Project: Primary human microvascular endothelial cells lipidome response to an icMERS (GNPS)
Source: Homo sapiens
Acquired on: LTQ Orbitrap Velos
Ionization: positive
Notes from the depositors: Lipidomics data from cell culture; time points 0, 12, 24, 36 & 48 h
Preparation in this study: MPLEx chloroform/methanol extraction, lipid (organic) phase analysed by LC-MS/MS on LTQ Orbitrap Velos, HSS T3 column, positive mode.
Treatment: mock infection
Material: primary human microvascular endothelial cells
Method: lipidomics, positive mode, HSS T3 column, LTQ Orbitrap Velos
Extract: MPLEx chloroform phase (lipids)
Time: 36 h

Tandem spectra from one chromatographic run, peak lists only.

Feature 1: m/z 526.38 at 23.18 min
m/z, Intensität
184.0563, 11
185.0738, 4
186.0932, 2
469.1557, 20
470.1508, 100
471.1985, 5
507.4352, 12
508.3817, 37
509.3838, 2

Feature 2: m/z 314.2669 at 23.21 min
m/z, Intensität
56.9905, 13
101.0732, 70
185.1531, 3
199.1265, 100
203.2028, 2
217.1590, 17
231.1781, 9
241.2037, 20
259.1790, 10
296.3425, 3
297.3105, 20

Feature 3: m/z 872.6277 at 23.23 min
m/z, Intensität
309.2487, 43
353.2299, 4
441.2402, 4
687.6426, 3
811.5047, 3
812.5834, 5
855.5887, 100

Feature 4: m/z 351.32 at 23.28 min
m/z, Intensität
95.1098, 5
109.0935, 13
123.1227, 9
149.1010, 5
165.1568, 7
191.2236, 13
207.2107, 5
239.2222, 24
293.2758, 36
295.1838, 11
309.3768, 5
315.3402, 17
333.3338, 100
334.3650, 5

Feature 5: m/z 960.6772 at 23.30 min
m/z, Intensität
227.1747, 2
309.2732, 41
310.0108, 2
335.3373, 3
353.2433, 5
441.3393, 5
485.3604, 2
635.4843, 2
899.8310, 5
900.7130, 23
943.6915, 100
944.4916, 2
960.6833, 10

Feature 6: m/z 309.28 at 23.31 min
m/z, Intensität
97.1317, 10
109.1162, 15
111.1219, 11
123.1203, 13
137.1648, 10
151.1785, 13
165.1713, 18
207.2328, 10
225.2600, 7
233.2818, 8
253.1898, 15
273.2621, 25
277.3102, 7
291.2825, 100

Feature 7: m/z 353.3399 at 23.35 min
m/z, Intensität
95.0850, 42
97.1007, 47
109.1008, 100
111.1164, 51
123.1165, 77
125.1320, 16
127.1114, 19
137.1322, 49
149.1321, 29
151.1477, 70
165.1634, 20
177.1635, 13
191.1790, 35
193.1947, 14

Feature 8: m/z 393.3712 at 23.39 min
m/z, Intensität
109.0934, 10
123.1058, 7
137.1549, 3
149.1197, 3
151.1481, 16
191.2322, 6
193.1797, 6
233.2289, 8
251.2668, 3
337.0556, 72
338.0204, 7
357.3376, 11
375.3427, 100
376.2510, 52

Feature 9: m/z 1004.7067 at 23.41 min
m/z, Intensität
227.2101, 3
309.2910, 50
335.2585, 3
353.2411, 7
397.2717, 2
441.4166, 6
485.4216, 4
529.3901, 2
679.4875, 3
943.7095, 3
987.7275, 100

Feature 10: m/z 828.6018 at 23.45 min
m/z, Intensität
309.2723, 44
353.2934, 3
441.2828, 3
768.6669, 3
811.5618, 100

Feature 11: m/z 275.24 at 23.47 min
m/z, Intensität
109.0997, 5
123.0637, 15
135.1251, 4
149.1575, 7
163.1699, 5
165.1289, 11
177.1241, 8
191.2148, 23
201.1527, 12
205.1515, 8
219.1736, 8
229.1358, 5
247.2633, 5
257.2447, 100

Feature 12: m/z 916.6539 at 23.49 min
m/z, Intensität
227.1617, 2
309.3051, 43
335.2751, 2
353.2775, 4
441.3940, 4
485.3550, 3
591.4740, 3
637.3323, 10
855.7181, 4
856.6773, 15
899.6548, 100

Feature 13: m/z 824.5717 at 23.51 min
m/z, Intensität
309.3139, 30
807.0323, 10
807.6931, 100

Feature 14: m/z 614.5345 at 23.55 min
m/z, Intensität
460.4291, 11
475.4189, 31
476.4587, 5
502.4633, 100
503.4556, 16
539.5199, 2
542.5526, 2
557.3428, 2
558.2671, 9
596.5220, 81
597.4975, 18
599.5754, 4

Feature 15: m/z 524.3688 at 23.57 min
m/z, Intensität
184.0774, 23
469.1292, 46
506.3872, 100

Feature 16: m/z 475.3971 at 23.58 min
m/z, Intensität
209.1460, 4
321.2641, 24
322.2301, 2
363.2668, 73
364.2453, 7
401.1999, 3
403.3560, 8
419.1939, 100
457.2566, 6
460.3784, 20
461.4392, 3

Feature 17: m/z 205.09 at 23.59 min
m/z, Intensität
107.0773, 2
149.0895, 100
163.0748, 19
187.1690, 12

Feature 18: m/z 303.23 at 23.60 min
m/z, Intensität
149.0991, 8
173.1510, 4
177.2209, 5
191.1660, 17
201.1147, 100
203.1660, 3
215.1774, 3
217.2108, 3
219.1588, 17
233.1725, 10
245.2142, 3
247.2980, 4
257.2510, 10
285.2522, 29

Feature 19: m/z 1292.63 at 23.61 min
m/z, Intensität
309.2742, 13
637.3596, 18
655.7442, 12
732.6232, 15
899.8348, 13
974.3997, 100
975.1816, 77
1153.7988, 15
1220.8381, 16
1223.0792, 22
1229.7257, 13
1257.9457, 19
1275.2284, 48
1275.9287, 12

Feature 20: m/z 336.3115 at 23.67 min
m/z, Intensität
112.0236, 20
163.0732, 6
184.1819, 3
198.2348, 5
210.2137, 3
212.1860, 3
224.1617, 100
240.2232, 5
252.2025, 5
254.2664, 3
280.2982, 4
301.3217, 30
318.3269, 15
319.2843, 100

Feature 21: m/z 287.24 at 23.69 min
m/z, Intensität
135.0594, 29
149.0720, 16
163.1202, 35
165.1241, 15
175.1023, 13
177.1405, 17
189.2306, 14
203.1451, 20
227.2359, 18
231.2023, 57
245.2040, 19
259.2159, 15
269.1835, 100
287.2427, 79

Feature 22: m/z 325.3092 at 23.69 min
m/z, Intensität
95.0851, 45
97.1007, 35
109.1009, 78
111.1165, 32
121.1008, 22
123.1165, 70
135.0802, 23
137.1323, 44
149.1321, 25
151.1479, 44
163.1481, 21
165.1636, 30
307.2985, 28
325.3067, 100

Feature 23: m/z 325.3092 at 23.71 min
m/z, Intensität
99.0850, 4
123.1220, 10
137.0868, 5
141.1116, 4
151.1565, 10
165.1454, 13
179.1261, 5
191.2336, 6
205.1880, 6
269.1407, 4
289.2786, 30
298.3510, 5
307.2867, 100
308.3433, 4

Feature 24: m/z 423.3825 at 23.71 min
m/z, Intensität
95.0850, 44
97.1006, 28
109.1008, 100
111.0800, 25
111.1165, 27
121.1008, 26
123.1165, 69
137.1322, 36
149.1321, 25
151.1478, 52
163.1477, 27
293.1527, 36
367.2254, 36
405.3715, 57

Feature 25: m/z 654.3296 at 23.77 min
m/z, Intensität
93.1051, 5
121.8446, 4
123.1000, 4
197.0389, 5
197.0571, 4
245.9732, 5
269.8481, 4
274.7980, 5
393.0839, 9
441.7356, 4
525.1741, 31
581.2420, 100
637.3044, 37
652.1551, 4

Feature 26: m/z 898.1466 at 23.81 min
m/z, Intensität
227.2870, 3
340.0170, 14
496.0039, 3
524.1124, 100
542.1238, 39
868.2952, 9
881.1627, 19

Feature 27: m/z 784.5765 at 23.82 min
m/z, Intensität
309.3077, 41
353.2642, 2
441.3480, 3
724.6934, 3
767.5879, 100

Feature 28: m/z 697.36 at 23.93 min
m/z, Intensität
133.0857, 14
177.1118, 4
309.2779, 100
310.2815, 85

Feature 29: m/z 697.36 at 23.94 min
m/z, Intensität
309.2874, 28
310.2827, 19
323.3522, 3
637.3553, 15
638.4099, 4
679.5600, 47
680.5495, 100

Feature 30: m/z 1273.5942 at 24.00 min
m/z, Intensität
469.1319, 2
525.1710, 16
526.1616, 11
581.2674, 42
582.2447, 35
637.3677, 100
638.3486, 96
